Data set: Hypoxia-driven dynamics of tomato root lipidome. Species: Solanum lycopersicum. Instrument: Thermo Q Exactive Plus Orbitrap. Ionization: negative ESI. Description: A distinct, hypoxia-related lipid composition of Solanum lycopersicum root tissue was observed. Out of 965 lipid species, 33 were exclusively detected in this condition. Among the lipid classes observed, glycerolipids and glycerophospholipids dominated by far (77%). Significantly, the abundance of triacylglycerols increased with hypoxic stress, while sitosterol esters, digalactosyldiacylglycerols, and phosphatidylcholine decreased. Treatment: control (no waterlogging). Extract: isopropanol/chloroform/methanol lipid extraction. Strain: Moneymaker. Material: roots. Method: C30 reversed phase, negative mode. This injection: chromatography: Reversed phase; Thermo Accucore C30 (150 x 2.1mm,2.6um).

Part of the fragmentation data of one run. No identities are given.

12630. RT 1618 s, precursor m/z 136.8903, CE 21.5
m/z,intensità
71.0340,0.061
71.0381,0.032
93.0329,0.084
93.0442,0.058
136.8903,1.000

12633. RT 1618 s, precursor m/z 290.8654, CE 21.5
m/z,intensità
164.8882,0.084
258.8752,1.000
290.8643,0.041

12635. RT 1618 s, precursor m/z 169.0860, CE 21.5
m/z,intensità
67.0229,0.047
71.0487,0.064
92.9946,0.046
125.0595,0.059
125.0959,1.000
169.0856,0.361

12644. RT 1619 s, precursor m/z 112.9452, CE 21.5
m/z,intensità
68.9942,1.000

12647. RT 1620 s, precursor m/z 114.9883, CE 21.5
m/z,intensità
68.9941,0.861
70.9150,0.068
97.9297,0.198
99.9243,1.000
114.9881,0.097

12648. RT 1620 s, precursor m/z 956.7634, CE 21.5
m/z,intensità
70.0060,0.344
70.0102,1.000
224.2053,0.122
267.8818,0.135
326.0878,0.146
486.2973,0.132
492.3115,0.142
543.3956,0.143
696.8593,0.141
848.9407,0.143

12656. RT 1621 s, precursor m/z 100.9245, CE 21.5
m/z,intensità
72.0747,0.029
100.9245,1.000

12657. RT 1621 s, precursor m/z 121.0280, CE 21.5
m/z,intensità
55.6957,0.025
56.4749,0.026
70.3869,0.197
70.3911,0.053
78.2091,0.031
121.0280,1.000

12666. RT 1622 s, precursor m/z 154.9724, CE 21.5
m/z,intensità
58.9900,0.102
60.9855,0.226
68.9942,0.198
112.9841,1.000

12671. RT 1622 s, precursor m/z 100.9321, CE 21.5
m/z,intensità
68.9837,0.016
100.9321,1.000

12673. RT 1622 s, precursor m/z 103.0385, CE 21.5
m/z,intensità
57.0330,1.000
59.0485,0.203
61.9868,0.219
103.0385,0.267

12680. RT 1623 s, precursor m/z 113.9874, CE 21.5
m/z,intensità
68.9941,1.000
69.9975,0.877
97.9297,0.056
113.9876,0.188

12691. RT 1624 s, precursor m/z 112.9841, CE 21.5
m/z,intensità
68.9942,1.000
112.9841,0.093

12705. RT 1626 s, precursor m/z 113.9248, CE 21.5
m/z,intensità
59.0486,0.048
68.9942,1.000
69.9975,0.857
113.9248,0.378

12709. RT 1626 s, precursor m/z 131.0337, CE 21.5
m/z,intensità
85.0644,0.379
86.0318,0.172
87.0435,0.757
92.1055,0.172
99.9245,0.262
113.9248,1.000
131.0334,0.530

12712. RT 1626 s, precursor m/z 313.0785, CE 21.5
m/z,intensità
75.0070,0.271
91.0205,1.000
128.1547,0.078
151.1307,0.067
163.8395,0.167
227.9036,0.096
229.1843,0.078
255.2298,0.086
276.2192,0.082

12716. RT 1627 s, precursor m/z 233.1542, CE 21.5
m/z,intensità
70.9088,0.031
70.9130,0.060
108.9523,0.014
138.9984,0.052
188.9417,0.039
199.9134,0.020
200.9385,0.025
201.9400,0.033
219.7843,0.018
233.1542,1.000

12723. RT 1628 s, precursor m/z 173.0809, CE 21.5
m/z,intensità
59.0124,0.093
98.9464,0.040
111.0801,0.590
129.0906,0.049
129.8776,0.134
145.0861,0.052
146.1691,0.036
161.8662,0.037
173.0808,1.000

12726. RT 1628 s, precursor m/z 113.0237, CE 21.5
m/z,intensità
68.9942,1.000

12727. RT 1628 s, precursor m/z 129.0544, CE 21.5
m/z,intensità
73.9430,0.385
85.0279,1.000
91.9798,0.411
101.0236,0.477

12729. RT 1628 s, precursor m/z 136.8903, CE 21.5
m/z,intensità
50.8944,0.026
71.0341,0.076
71.0383,0.071
86.1174,0.027
93.0330,0.146
93.0440,0.093
136.8904,1.000

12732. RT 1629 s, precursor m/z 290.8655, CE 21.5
m/z,intensità
70.9041,0.057
70.9083,0.115
112.9840,0.048
164.8877,0.105
258.8756,1.000

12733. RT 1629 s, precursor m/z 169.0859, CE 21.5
m/z,intensità
54.9272,0.051
55.9594,0.056
83.0485,0.066
116.9572,0.058
123.0801,0.058
125.0958,1.000
169.0860,0.386

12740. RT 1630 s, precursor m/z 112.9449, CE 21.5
m/z,intensità
68.9942,1.000

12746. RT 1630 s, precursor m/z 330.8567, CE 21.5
m/z,intensità
111.9253,0.064
157.9147,0.068
240.8249,1.000

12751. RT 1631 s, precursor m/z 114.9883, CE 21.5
m/z,intensità
68.9942,1.000
84.9069,0.057
97.9298,0.186
99.9243,0.980
110.0605,0.058
114.9886,0.143

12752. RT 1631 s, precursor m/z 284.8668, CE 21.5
m/z,intensità
70.0089,0.425
112.9841,0.195
158.8897,0.088
252.8765,1.000

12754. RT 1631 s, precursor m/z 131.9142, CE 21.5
m/z,intensità
69.4478,0.493
97.2651,0.049
99.9241,0.110
100.9321,0.064
115.9192,1.000

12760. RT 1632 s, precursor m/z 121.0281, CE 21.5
m/z,intensità
62.3198,0.030
64.5696,0.030
68.3443,0.034
70.5055,0.096
70.5097,0.160
94.0278,0.034
121.0281,1.000

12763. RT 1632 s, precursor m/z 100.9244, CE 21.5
m/z,intensità
99.9243,0.325
100.9245,0.453
100.9321,1.000
100.9444,0.300
100.9668,0.013

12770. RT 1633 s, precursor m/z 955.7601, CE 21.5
m/z,intensità
75.0373,0.788
164.1197,0.718
270.8058,0.841
594.9315,1.000

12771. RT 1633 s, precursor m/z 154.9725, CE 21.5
m/z,intensità
58.9900,0.131
60.9855,0.253
68.9941,0.179
71.0678,0.057
112.9841,1.000

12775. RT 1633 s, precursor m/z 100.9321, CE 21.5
m/z,intensità
99.9242,0.347
100.9245,0.431
100.9321,1.000
100.9443,0.268

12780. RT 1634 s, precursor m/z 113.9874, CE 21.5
m/z,intensità
68.9942,1.000
69.9975,0.969
97.9297,0.043
113.9874,0.150

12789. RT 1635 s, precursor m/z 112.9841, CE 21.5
m/z,intensità
68.9942,1.000
112.9841,0.098

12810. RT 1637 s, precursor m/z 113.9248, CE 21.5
m/z,intensità
59.0487,0.047
68.9942,1.000
69.9975,0.847
97.9297,0.052
113.9248,0.369

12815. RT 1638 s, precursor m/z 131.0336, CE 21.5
m/z,intensità
85.0643,0.252
87.0437,1.000
99.9241,0.283
113.9247,0.722
123.9438,0.173
131.0336,0.458

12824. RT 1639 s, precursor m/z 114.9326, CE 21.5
m/z,intensità
60.9158,0.031
68.9942,0.519
71.0124,0.035
97.9297,0.071
99.9243,0.416
114.9326,1.000

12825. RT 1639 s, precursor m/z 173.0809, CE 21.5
m/z,intensità
59.0123,0.053
78.9532,0.043
111.0799,0.530
112.9837,0.074
129.8779,0.201
148.9462,0.046
156.8941,0.052
173.0809,1.000

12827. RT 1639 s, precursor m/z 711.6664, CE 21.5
m/z,intensità
79.0762,0.057
93.1131,0.015
134.0664,0.017
147.1124,0.018
240.9572,0.017
667.6749,0.036
711.6663,1.000

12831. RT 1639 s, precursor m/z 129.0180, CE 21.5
m/z,intensità
71.0032,1.000
85.0280,0.420
129.0182,0.286

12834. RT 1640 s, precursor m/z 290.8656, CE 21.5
m/z,intensità
71.0368,0.121
112.9838,0.046
164.8881,0.114
258.8754,1.000

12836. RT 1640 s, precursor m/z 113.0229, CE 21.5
m/z,intensità
68.9942,1.000

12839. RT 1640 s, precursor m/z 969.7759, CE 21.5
m/z,intensità
172.8847,0.822
289.1612,0.806
304.2194,0.789
560.1820,0.952
586.9957,1.000
639.8773,0.974

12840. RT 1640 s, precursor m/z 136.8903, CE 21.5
m/z,intensità
60.0847,0.028
70.9047,0.055
70.9089,0.103
93.0329,0.110
93.0442,0.056
136.8904,1.000

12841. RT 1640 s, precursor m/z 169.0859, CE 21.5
m/z,intensità
110.9500,0.051
125.0588,0.064
125.0957,1.000
169.0857,0.364

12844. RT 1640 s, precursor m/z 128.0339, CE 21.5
m/z,intensità
66.0058,0.173
70.7135,1.000
70.7177,0.365
71.7968,0.164
73.9868,0.183
128.0340,0.919

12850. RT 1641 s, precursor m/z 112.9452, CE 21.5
m/z,intensità
68.9942,1.000

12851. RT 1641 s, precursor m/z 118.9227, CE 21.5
m/z,intensità
100.9241,0.079
118.9230,1.000

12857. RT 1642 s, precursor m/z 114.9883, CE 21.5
m/z,intensità
68.9942,1.000
69.9975,0.076
97.9297,0.215
99.9242,0.863
114.9883,0.168

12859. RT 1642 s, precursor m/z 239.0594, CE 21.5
m/z,intensità
54.0649,0.044
70.0097,0.436
195.1382,0.291
206.9425,0.104
223.0278,1.000
224.0287,0.049

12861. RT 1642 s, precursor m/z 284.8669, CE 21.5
m/z,intensità
112.9842,0.272
223.0290,0.076
252.8765,1.000

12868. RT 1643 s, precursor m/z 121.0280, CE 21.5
m/z,intensità
62.6284,0.029
70.3244,0.316
80.6083,0.029
90.2268,0.033
96.9880,0.035
121.0280,1.000

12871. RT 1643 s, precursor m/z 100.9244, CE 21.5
m/z,intensità
50.9676,0.038
66.0967,0.044
100.9245,1.000

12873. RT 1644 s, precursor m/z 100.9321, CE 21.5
m/z,intensità
79.9809,0.021
100.9321,1.000

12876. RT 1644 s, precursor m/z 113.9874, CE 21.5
m/z,intensità
68.9942,1.000
69.9975,0.913
113.9875,0.173

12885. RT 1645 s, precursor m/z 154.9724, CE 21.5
m/z,intensità
58.9899,0.104
60.9856,0.205
68.9942,0.186
112.9841,1.000

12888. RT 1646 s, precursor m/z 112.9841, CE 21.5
m/z,intensità
68.9942,1.000
112.9841,0.099

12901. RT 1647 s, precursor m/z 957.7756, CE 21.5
m/z,intensità
107.0440,0.728
288.8461,0.803
349.4261,0.675
357.0073,0.834
386.6861,0.762
592.9645,0.854
808.3336,1.000

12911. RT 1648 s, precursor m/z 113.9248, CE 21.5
m/z,intensità
59.0487,0.042
68.9942,1.000
69.9975,0.864
97.9297,0.044
113.9248,0.329
